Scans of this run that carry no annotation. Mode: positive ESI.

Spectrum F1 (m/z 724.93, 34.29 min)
724.88: 999; 707.39: 266; 706.63: 624; 688.23: 415; 681.36: 318; 680.53: 466; 657.03: 233; 655.70: 375; 538.80: 285; 507.18: 302

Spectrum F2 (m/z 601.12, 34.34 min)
601.36: 999; 583.30: 144; 582.67: 527; 568.00: 160; 565.32: 214; 564.27: 172; 556.72: 143; 488.61: 317; 483.86: 191; 328.95: 137

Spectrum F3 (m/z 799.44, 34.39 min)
799.47: 999; 782.51: 333; 781.01: 572; 770.26: 451; 763.54: 368; 719.20: 308; 718.45: 297; 695.63: 351; 648.66: 328; 504.59: 292

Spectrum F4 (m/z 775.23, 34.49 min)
775.63: 100; 757.27: 27; 729.29: 29; 457.63: 28; 439.50: 50; 438.69: 69; 437.32: 129; 436.42: 90; 433.54: 76; 399.17: 999

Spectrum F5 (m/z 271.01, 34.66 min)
184.89: 333; 168.98: 249; 139.85: 38; 128.99: 74; 116.72: 101; 98.82: 999; 98.00: 63; 86.63: 211; 82.92: 46; 80.88: 55

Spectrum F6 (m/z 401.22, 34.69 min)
334.43: 55; 333.17: 126; 331.55: 70; 328.92: 55; 316.15: 55; 315.09: 205; 293.95: 103; 293.09: 999; 247.09: 88; 130.89: 188

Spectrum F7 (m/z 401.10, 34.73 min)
355.26: 38; 353.72: 35; 333.43: 214; 332.42: 33; 315.14: 201; 311.79: 62; 293.04: 999; 228.80: 41; 172.68: 25; 130.96: 160

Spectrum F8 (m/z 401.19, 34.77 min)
371.33: 33; 355.28: 128; 337.32: 98; 333.17: 98; 331.69: 42; 315.14: 123; 294.12: 108; 293.06: 999; 283.00: 36; 130.85: 71

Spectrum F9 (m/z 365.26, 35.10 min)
365.17: 206; 347.08: 307; 346.26: 189; 320.59: 187; 307.13: 723; 302.86: 298; 302.18: 999; 300.77: 125; 262.03: 840; 125.93: 242

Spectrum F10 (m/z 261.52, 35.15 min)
261.53: 355; 258.02: 147; 243.10: 481; 233.95: 137; 233.08: 608; 219.12: 242; 206.63: 134; 203.24: 141; 120.02: 999; 85.96: 254

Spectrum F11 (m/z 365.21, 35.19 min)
347.17: 221; 346.23: 171; 321.40: 127; 320.69: 135; 307.10: 479; 302.58: 999; 301.60: 312; 261.98: 586; 205.88: 74; 125.88: 167

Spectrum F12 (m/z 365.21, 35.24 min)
346.79: 109; 342.56: 91; 321.22: 90; 320.56: 155; 307.06: 343; 302.57: 999; 301.35: 157; 262.09: 628; 240.04: 89; 125.87: 209

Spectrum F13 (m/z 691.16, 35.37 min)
691.51: 999; 673.36: 268; 672.63: 415; 664.17: 290; 662.25: 239; 628.57: 163; 619.62: 159; 575.38: 170; 553.45: 161; 273.07: 171

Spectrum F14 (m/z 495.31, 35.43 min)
495.37: 484; 477.11: 100; 387.10: 662; 379.02: 832; 369.12: 999; 293.07: 136; 271.02: 400; 202.92: 274; 185.05: 226; 168.95: 223

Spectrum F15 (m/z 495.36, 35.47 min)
495.16: 361; 388.23: 189; 387.23: 328; 379.11: 999; 369.30: 339; 368.60: 339; 301.02: 561; 270.98: 512; 185.01: 195; 169.23: 243

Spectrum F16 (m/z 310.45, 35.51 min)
310.22: 999; 287.47: 174; 282.97: 380; 281.64: 189; 237.05: 408; 225.99: 224; 147.20: 308; 135.06: 217; 133.01: 186; 122.97: 195

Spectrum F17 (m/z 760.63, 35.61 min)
760.41: 999; 742.69: 97; 741.75: 56; 731.26: 49; 724.07: 60; 717.93: 106; 651.37: 59; 484.39: 74; 478.07: 169; 469.93: 84

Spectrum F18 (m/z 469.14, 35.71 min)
425.78: 64; 383.20: 235; 361.11: 511; 360.46: 105; 346.31: 49; 315.00: 999; 311.20: 67; 296.88: 90; 252.96: 279; 231.28: 45

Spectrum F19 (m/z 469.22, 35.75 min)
469.08: 37; 422.80: 52; 420.43: 48; 383.12: 999; 382.44: 46; 361.15: 336; 315.06: 244; 289.34: 33; 253.08: 155; 198.92: 27

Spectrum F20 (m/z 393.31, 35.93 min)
369.34: 295; 346.13: 261; 335.19: 679; 330.85: 694; 329.91: 670; 305.38: 261; 296.91: 277; 295.24: 286; 290.18: 999; 198.58: 441

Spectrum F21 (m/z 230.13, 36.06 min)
212.87: 115; 212.17: 999; 207.82: 50; 167.24: 89; 96.88: 50; 82.87: 24; 70.78: 72; 69.02: 47

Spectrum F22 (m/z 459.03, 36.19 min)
459.32: 999; 440.95: 574; 440.15: 667; 415.20: 338; 412.64: 389; 408.84: 326; 405.31: 443; 369.84: 265; 363.81: 391; 230.12: 998

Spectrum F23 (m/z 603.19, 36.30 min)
603.47: 635; 565.27: 53; 516.99: 218; 495.14: 123; 475.18: 48; 419.13: 940; 401.12: 999; 333.19: 744; 265.17: 100; 247.14: 57

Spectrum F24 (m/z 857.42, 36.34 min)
857.55: 999; 839.16: 259; 838.16: 242; 821.55: 403; 820.39: 465; 799.37: 319; 788.77: 346; 771.23: 622; 720.18: 245; 699.85: 258

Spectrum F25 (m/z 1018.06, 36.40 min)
999.51: 249; 973.35: 801; 960.47: 631; 945.56: 999; 606.24: 565; 581.31: 955

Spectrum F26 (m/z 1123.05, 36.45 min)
1104.85: 889; 1104.00: 745; 1063.12: 446; 1006.73: 384; 990.81: 607; 817.24: 319; 789.65: 999; 778.02: 409; 760.66: 324; 709.17: 548

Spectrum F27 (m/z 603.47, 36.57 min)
603.40: 999; 584.85: 57; 517.12: 57; 495.16: 119; 487.12: 48; 401.13: 232; 333.14: 542; 313.99: 16; 302.72: 18; 247.33: 27

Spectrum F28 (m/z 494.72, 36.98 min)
476.27: 999; 436.92: 485; 430.22: 298; 387.16: 563; 324.80: 291; 315.25: 292; 311.03: 184; 295.86: 257; 270.88: 221; 146.71: 273

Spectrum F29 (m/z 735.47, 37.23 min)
735.54: 999; 717.30: 11; 655.14: 7; 615.49: 14; 593.38: 7; 575.08: 5; 547.48: 8; 540.86: 12; 450.03: 13

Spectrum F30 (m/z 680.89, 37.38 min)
663.23: 651; 662.03: 743; 649.43: 714; 644.41: 916; 643.43: 596; 624.01: 999; 541.05: 560; 507.37: 602; 367.05: 557; 328.40: 632

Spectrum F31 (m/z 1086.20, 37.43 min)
1086.12: 999; 1067.22: 24; 1056.13: 50; 1049.84: 42; 1025.77: 51; 998.95: 83; 873.74: 50; 827.57: 82; 762.21: 24; 707.16: 19

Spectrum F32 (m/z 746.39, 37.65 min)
746.43: 999; 728.39: 108; 727.08: 171; 702.35: 111; 690.58: 91; 688.07: 101; 673.56: 104; 646.79: 150; 627.57: 112; 505.20: 113

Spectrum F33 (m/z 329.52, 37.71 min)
329.44: 999; 311.25: 311; 302.09: 162; 300.98: 130; 293.07: 120; 287.19: 145; 268.63: 154; 258.74: 121; 253.39: 134; 131.04: 147

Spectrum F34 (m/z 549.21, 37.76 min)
549.30: 842; 531.22: 107; 516.23: 84; 498.42: 82; 493.22: 67; 488.14: 80; 480.99: 83; 321.36: 71; 299.12: 999; 282.23: 68

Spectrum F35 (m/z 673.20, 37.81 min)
673.47: 539; 655.38: 155; 637.42: 80; 630.36: 96; 629.36: 999; 615.31: 229; 584.93: 78; 552.49: 82; 416.43: 91; 293.28: 68

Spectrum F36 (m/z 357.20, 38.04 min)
339.22: 999; 321.33: 326; 275.00: 781; 261.09: 468; 247.03: 707; 243.06: 368; 229.14: 319; 221.02: 899; 215.00: 505; 201.23: 290

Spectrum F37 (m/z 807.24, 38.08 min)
807.57: 999; 804.12: 195; 783.11: 91; 535.34: 125; 484.97: 51; 455.87: 94; 447.16: 61; 435.68: 70; 432.26: 138; 420.14: 89

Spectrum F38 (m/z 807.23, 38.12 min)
789.14: 540; 771.59: 999; 639.05: 329; 564.04: 165; 497.06: 551; 431.93: 337; 430.67: 153; 414.31: 501; 397.26: 234; 307.31: 354

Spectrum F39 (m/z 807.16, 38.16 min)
807.54: 999; 789.54: 97; 788.29: 48; 678.31: 62; 510.48: 62; 509.67: 85; 436.69: 75; 409.06: 58; 375.46: 62; 326.92: 52

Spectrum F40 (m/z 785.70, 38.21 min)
785.47: 999; 767.22: 719; 749.59: 183; 746.79: 258; 742.17: 120; 624.47: 498; 452.99: 155; 407.98: 228; 367.72: 215; 243.55: 116

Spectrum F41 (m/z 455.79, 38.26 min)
456.17: 400; 437.21: 999; 427.64: 342; 419.36: 480; 371.25: 283; 341.37: 232; 315.04: 357; 305.32: 342; 253.22: 253; 240.59: 620

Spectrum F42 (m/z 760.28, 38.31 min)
760.50: 999; 741.43: 155; 723.50: 80; 717.44: 83; 716.31: 83; 642.66: 62; 539.21: 126; 495.31: 248; 484.22: 72; 397.20: 82

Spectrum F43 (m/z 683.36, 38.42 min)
683.49: 999; 647.09: 174; 645.52: 90; 638.56: 118; 595.37: 138; 549.25: 96; 547.20: 111; 495.08: 140; 435.44: 128; 380.26: 86

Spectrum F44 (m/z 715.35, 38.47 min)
715.55: 999; 697.26: 301; 696.58: 188; 678.82: 189; 676.67: 189; 670.69: 191; 654.58: 200; 495.47: 634; 451.28: 869; 353.18: 218

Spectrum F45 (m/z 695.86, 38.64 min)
677.10: 955; 660.60: 849; 659.48: 878; 651.92: 999; 597.62: 671; 539.93: 840; 450.75: 754; 439.36: 671; 425.20: 678; 419.69: 696

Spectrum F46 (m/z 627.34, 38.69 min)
627.30: 778; 609.29: 337; 591.30: 202; 535.00: 128; 407.28: 614; 402.83: 202; 397.36: 346; 371.19: 388; 309.05: 999; 238.92: 165

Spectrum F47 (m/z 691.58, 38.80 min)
691.46: 999; 673.50: 69; 672.72: 56; 655.24: 113; 647.18: 32; 645.34: 37; 623.41: 109; 519.48: 27; 499.53: 28; 369.84: 28

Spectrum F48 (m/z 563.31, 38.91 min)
563.37: 267; 477.12: 133; 456.12: 125; 455.15: 260; 380.23: 150; 379.07: 999; 368.97: 118; 271.20: 93; 253.11: 75; 185.02: 95

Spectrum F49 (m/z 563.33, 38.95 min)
563.26: 414; 477.15: 303; 455.89: 120; 455.09: 278; 379.13: 999; 369.97: 107; 369.01: 172; 271.00: 161; 253.06: 119; 185.06: 128

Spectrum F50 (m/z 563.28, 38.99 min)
563.11: 578; 477.16: 116; 456.21: 145; 455.04: 266; 453.76: 59; 380.15: 97; 379.11: 999; 369.08: 134; 270.96: 135; 184.90: 69

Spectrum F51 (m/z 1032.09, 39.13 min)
1013.49: 963; 1001.98: 211; 995.84: 611; 995.08: 999; 916.93: 264; 777.50: 212; 737.33: 400; 674.54: 274; 646.37: 482; 563.87: 211

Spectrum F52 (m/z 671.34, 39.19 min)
671.59: 999; 652.98: 184; 635.22: 190; 627.44: 99; 603.09: 84; 585.14: 261; 557.12: 161; 527.22: 93; 357.17: 94; 333.08: 288

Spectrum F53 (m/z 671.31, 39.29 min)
671.07: 667; 626.38: 119; 585.38: 414; 563.09: 331; 519.12: 68; 419.45: 38; 401.20: 999; 333.11: 683; 326.01: 39; 252.80: 306

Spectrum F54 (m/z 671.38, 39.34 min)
671.51: 53; 585.20: 119; 563.30: 137; 538.23: 27; 477.27: 27; 465.20: 28; 402.11: 34; 401.12: 999; 333.06: 57; 315.00: 23

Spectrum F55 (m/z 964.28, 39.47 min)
962.74: 999; 946.32: 115; 945.24: 218; 928.54: 111; 927.56: 331; 895.20: 192; 878.93: 157; 856.24: 107; 828.21: 104; 663.98: 108

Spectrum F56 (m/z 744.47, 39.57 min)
744.49: 999; 726.71: 139; 725.59: 454; 711.38: 114; 707.39: 137; 706.67: 90; 616.44: 109; 474.41: 100; 460.34: 118; 279.09: 95

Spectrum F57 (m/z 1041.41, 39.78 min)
1041.64: 999; 1023.79: 150; 1022.59: 140; 1005.88: 23; 1004.99: 18; 997.70: 24; 895.86: 72; 724.49: 5; 627.44: 9

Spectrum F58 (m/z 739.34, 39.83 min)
739.53: 683; 703.32: 108; 695.36: 481; 654.41: 119; 653.24: 672; 631.37: 401; 470.20: 241; 469.17: 999; 401.24: 419; 315.18: 112

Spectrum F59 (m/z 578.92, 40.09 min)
570.74: 999; 550.22: 223; 536.34: 302; 510.23: 222; 462.08: 192; 359.93: 342; 311.29: 203; 265.15: 298; 256.98: 842; 208.83: 206

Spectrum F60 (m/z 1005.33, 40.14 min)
1005.26: 470; 977.17: 45; 969.39: 254; 967.56: 999

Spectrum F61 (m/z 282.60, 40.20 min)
282.50: 999; 272.67: 289; 265.09: 453; 259.36: 284; 258.62: 443; 256.96: 166; 254.56: 162; 219.90: 131; 218.98: 152; 177.20: 138

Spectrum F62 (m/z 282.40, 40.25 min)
282.36: 999; 264.12: 208; 263.07: 530; 261.20: 272; 259.69: 661; 229.91: 222; 212.28: 281; 202.21: 200; 190.60: 184; 157.53: 362

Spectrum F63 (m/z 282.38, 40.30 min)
277.26: 382; 275.61: 337; 265.09: 282; 260.10: 382; 258.61: 999; 241.22: 298; 236.26: 372; 212.78: 392; 183.03: 274; 163.09: 678

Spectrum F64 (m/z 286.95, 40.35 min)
287.29: 655; 285.21: 188; 280.24: 198; 271.17: 264; 269.43: 999; 263.69: 480; 258.80: 351; 243.00: 149; 231.02: 243; 161.39: 244

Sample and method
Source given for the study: lichen-associated bacterial communities
Mass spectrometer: Ion trap LC/MS Thermo
Preparation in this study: Bacterial extracts analysed by LC-MS on a Thermo ion trap instrument in positive ionisation mode.
Sample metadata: method: positive mode, ion trap LC-MS
Project: lichen-associated bacterial communities extracts positive mode
